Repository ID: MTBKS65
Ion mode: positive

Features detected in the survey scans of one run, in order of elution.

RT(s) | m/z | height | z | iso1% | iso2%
3125 | 611.287 | 5.3e4 | - | - | -
3129 | 1123.752 | 5.0e4 | 1 | 69 | -
3130 | 236.184 | 1.6e5 | - | - | -
3130 | 391.284 | 1.1e5 | 1 | 37 | -
3132 | 561.842 | 4.4e4 | 2 | 64 | -
3132 | 309.997 | 3.2e4 | - | - | -
3134 | 1123.679 | 1.2e6 | 1 | 65 | -
3134 | 999.558 | 3.8e4 | 1 | 81 | -
3139 | 615.498 | 3.7e4 | - | - | -
3141 | 380.032 | 2.4e5 | - | - | -
3141 | 956.632 | 1.8e5 | 1 | 53 | 15
3141 | 379.038 | 1.1e5 | - | - | -
3141 | 961.586 | 7.9e4 | 1 | 55 | 22
3141 | 188.020 | 3.4e4 | - | - | -
3146 | 382.029 | 3.3e4 | - | - | -
3146 | 1125.611 | 3.0e4 | - | - | -
3153 | 382.029 | 3.1e4 | - | - | -
3155 | 378.035 | 7.5e5 | - | - | -
3155 | 380.032 | 2.2e5 | - | - | -
3158 | 609.270 | 3.5e4 | - | - | -
3164 | 378.035 | 7.0e5 | - | - | -
3164 | 236.184 | 1.3e5 | - | - | -
3164 | 235.165 | 3.1e4 | - | - | -
3164 | 309.997 | 3.0e4 | - | - | -
3170 | 607.292 | 9.1e5 | 1 | 41 | 8
3170 | 629.274 | 3.6e4 | - | - | -
3172 | 303.647 | 3.1e4 | 2 | 45 | -
3174 | 308.000 | 4.0e4 | - | - | -
3175 | 235.180 | 6.3e5 | - | - | -
3175 | 379.038 | 1.0e5 | - | - | -
3175 | 607.267 | 8.8e4 | 1 | 38 | -
3175 | 1124.721 | 6.1e4 | - | - | -
3175 | 381.035 | 4.4e4 | - | - | -
3175 | 724.371 | 4.4e4 | 1 | 47 | -
3178 | 916.613 | 3.0e4 | - | - | -
3182 | 1385.825 | 3.4e4 | - | - | -
3183 | 794.578 | 1.5e5 | - | - | -
3183 | 799.534 | 7.5e4 | 1 | 55 | 20
3183 | 615.498 | 4.3e4 | 1 | 61 | -
3188 | 1139.654 | 1.4e5 | - | - | -
3188 | 1126.689 | 8.2e4 | - | - | -
3188 | 795.581 | 6.5e4 | 1 | 31 | -
3192 | 379.038 | 8.4e4 | 1 | 21 | -
3192 | 1105.668 | 3.6e4 | - | - | -
3195 | 609.270 | 3.7e4 | - | - | -
3200 | 726.391 | 3.8e4 | - | - | -
3201 | 726.360 | 8.3e5 | - | - | -
3201 | 378.035 | 7.0e5 | 1 | 14 | 30
3201 | 702.214 | 4.2e4 | 1 | 44 | -
3204 | 235.180 | 5.7e5 | 1 | 23 | -
3206 | 726.326 | 1.1e5 | - | - | -
3206 | 726.344 | 6.8e4 | - | - | -
3206 | 728.366 | 6.2e4 | - | - | -
3206 | 1141.659 | 4.3e4 | - | - | -
3206 | 561.818 | 3.2e4 | - | - | -
3206 | 430.371 | 3.1e4 | - | - | -
3207 | 308.000 | 3.5e4 | - | - | -
3210 | 727.363 | 3.0e5 | - | - | -
3210 | 495.114 | 4.3e4 | - | - | -
3210 | 382.029 | 3.1e4 | - | - | -
3213 | 378.035 | 6.7e5 | - | - | -
3213 | 493.117 | 3.7e4 | - | - | -
3213 | 257.147 | 3.5e4 | - | - | -
3215 | 380.032 | 2.0e5 | - | - | -
3215 | 308.000 | 3.3e4 | - | - | -
3221 | 257.147 | 3.3e4 | - | - | -
3223 | 727.329 | 4.0e4 | - | - | -
3227 | 378.035 | 6.8e5 | - | - | -
3227 | 235.180 | 5.9e5 | - | - | -
3227 | 611.287 | 4.1e4 | - | - | -
3229 | 495.114 | 3.8e4 | - | - | -
3229 | 309.997 | 3.1e4 | - | - | -
3230 | 561.818 | 3.1e4 | 1 | 19 | -
3230 | 382.029 | 3.0e4 | - | - | -
3234 | 235.180 | 5.8e5 | - | - | -
3235 | 378.035 | 7.1e5 | 1 | 14 | 30
3235 | 377.041 | 1.4e5 | - | - | -
3235 | 540.612 | 4.1e4 | - | - | -
3235 | 308.000 | 3.5e4 | - | - | -
3242 | 378.035 | 7.2e5 | - | - | -
3242 | 235.180 | 5.7e5 | 1 | 24 | -
3244 | 188.020 | 3.1e4 | - | - | -
3250 | 382.029 | 3.5e4 | - | - | -
3255 | 235.180 | 5.9e5 | 1 | 23 | -
3259 | 378.035 | 6.9e5 | - | - | -
3259 | 380.032 | 2.1e5 | - | - | -
3259 | 540.612 | 4.6e4 | - | - | -
3265 | 378.035 | 7.1e5 | - | - | -
3265 | 235.180 | 6.3e5 | - | - | -
3265 | 1124.721 | 6.1e4 | - | - | -
3265 | 308.000 | 4.5e4 | - | - | -
3274 | 236.184 | 1.3e5 | - | - | -
3276 | 766.532 | 3.2e4 | 1 | 60 | -
3278 | 766.547 | 1.9e5 | 1 | 51 | 15
3278 | 771.502 | 6.2e4 | - | - | -
3278 | 381.035 | 3.8e4 | - | - | -
3278 | 587.467 | 3.7e4 | 1 | 48 | -
3278 | 888.581 | 3.0e4 | 1 | 42 | -
3287 | 309.997 | 3.0e4 | - | - | -
3288 | 235.180 | 6.4e5 | - | - | -
3288 | 380.032 | 2.1e5 | 1 | 19 | -
3288 | 188.019 | 3.0e4 | - | - | -
3302 | 376.042 | 1.5e5 | - | - | -
3302 | 188.019 | 5.2e4 | - | - | -
3302 | 188.016 | 5.1e4 | - | - | -
3302 | 236.182 | 4.8e4 | - | - | -
3302 | 189.018 | 3.3e4 | - | - | -
3304 | 609.280 | 2.7e6 | 1 | 27 | 6
3304 | 376.038 | 1.7e6 | 1 | 18 | 92
3304 | 235.180 | 9.0e5 | 1 | 20 | -
3304 | 540.612 | 5.9e5 | 3 | 88 | -
3304 | 1101.698 | 4.8e5 | 1 | 61 | 20
3304 | 380.032 | 4.7e5 | - | - | -
3304 | 376.034 | 2.6e5 | - | - | -
3304 | 307.999 | 1.7e5 | 1 | 25 | -
3304 | 810.399 | 1.7e5 | 2 | 112 | -
3304 | 810.373 | 1.7e5 | 2 | 86 | -
3304 | 811.920 | 1.4e5 | - | - | -
3304 | 235.176 | 1.2e5 | - | - | -
3304 | 304.641 | 8.4e4 | 2 | 19 | -
3304 | 311.994 | 4.7e4 | - | - | -
3304 | 540.928 | 4.4e4 | - | - | -
3304 | 304.634 | 4.3e4 | - | - | -
3304 | 405.196 | 4.2e4 | 2 | 36 | -
3304 | 641.271 | 3.7e4 | - | - | -
3304 | 546.278 | 3.1e4 | - | - | -
3305 | 1361.764 | 6.2e4 | - | - | -
3307 | 625.276 | 6.2e4 | - | - | -
3307 | 1362.265 | 4.2e4 | - | - | -
3308 | 235.181 | 6.3e5 | 1 | 14 | -
3308 | 378.043 | 8.4e4 | - | - | -
3308 | 609.238 | 6.7e4 | - | - | -
3308 | 810.340 | 4.5e4 | 2 | 92 | -
3308 | 1114.554 | 4.4e4 | 2 | 140 | -
3308 | 376.022 | 3.1e4 | - | - | -
3308 | 405.209 | 3.0e4 | - | - | -
3312 | 235.179 | 1.2e5 | - | - | -
3312 | 1080.888 | 3.6e4 | - | - | -
3319 | 810.416 | 1.2e6 | 2 | 85 | -
3319 | 308.001 | 1.1e6 | 1 | 13 | 82
3319 | 235.180 | 4.8e5 | - | - | -
3319 | 311.995 | 2.7e5 | 1 | 16 | 6
3319 | 378.035 | 2.6e5 | 1 | 14 | 28
3319 | 551.352 | 8.8e4 | 2 | 63 | -
3319 | 818.414 | 8.7e4 | 2 | 88 | -
3319 | 609.238 | 7.6e4 | 1 | 21 | -
3319 | 309.991 | 7.1e4 | 1 | 18 | 29
3319 | 265.954 | 6.9e4 | - | - | -
3319 | 267.951 | 6.0e4 | - | - | -
3319 | 1360.764 | 5.8e4 | 2 | 146 | -
3319 | 1115.557 | 4.8e4 | - | - | -
3319 | 1101.633 | 4.1e4 | 1 | 58 | 16
3319 | 154.001 | 3.2e4 | - | - | -
3319 | 834.911 | 3.2e4 | - | - | -
3333 | 311.001 | 5.4e4 | - | - | -
3336 | 267.951 | 3.8e4 | - | - | -
3338 | 311.995 | 1.1e5 | - | - | -
3338 | 376.038 | 8.0e4 | - | - | -
3338 | 609.269 | 6.3e4 | 1 | 31 | -
3342 | 378.035 | 6.6e4 | - | - | -
3342 | 265.954 | 4.0e4 | - | - | -
3355 | 378.035 | 5.4e4 | 1 | 14 | -
3355 | 265.954 | 3.1e4 | - | - | -
3362 | 311.002 | 3.3e4 | - | - | -
3365 | 376.038 | 6.9e4 | 1 | 14 | 94
3365 | 267.951 | 3.4e4 | - | - | -
3366 | 235.180 | 1.9e5 | 1 | 19 | -
3366 | 311.995 | 1.0e5 | - | - | -
3373 | 304.642 | 3.5e4 | - | - | -
3374 | 308.002 | 3.0e5 | 1 | 14 | 1
3376 | 376.038 | 6.5e4 | 1 | 15 | -
3378 | 265.954 | 3.2e4 | - | - | -
3382 | 376.038 | 7.4e4 | 1 | 15 | -
3389 | 235.180 | 2.1e5 | - | - | -
3389 | 267.951 | 4.5e4 | - | - | -
3390 | 311.995 | 1.1e5 | - | - | -
3390 | 376.038 | 8.4e4 | - | - | -
3390 | 309.004 | 7.3e4 | - | - | -
3390 | 311.001 | 6.5e4 | - | - | -
3390 | 265.954 | 5.0e4 | - | - | -
3390 | 540.612 | 3.8e4 | - | - | -
3395 | 235.180 | 2.0e5 | 1 | 20 | -
3397 | 311.995 | 1.1e5 | 1 | 17 | -
3403 | 308.001 | 3.0e5 | - | - | -
3403 | 235.180 | 1.6e5 | - | - | -
3403 | 311.001 | 4.2e4 | - | - | -
3410 | 235.179 | 3.3e4 | - | - | -
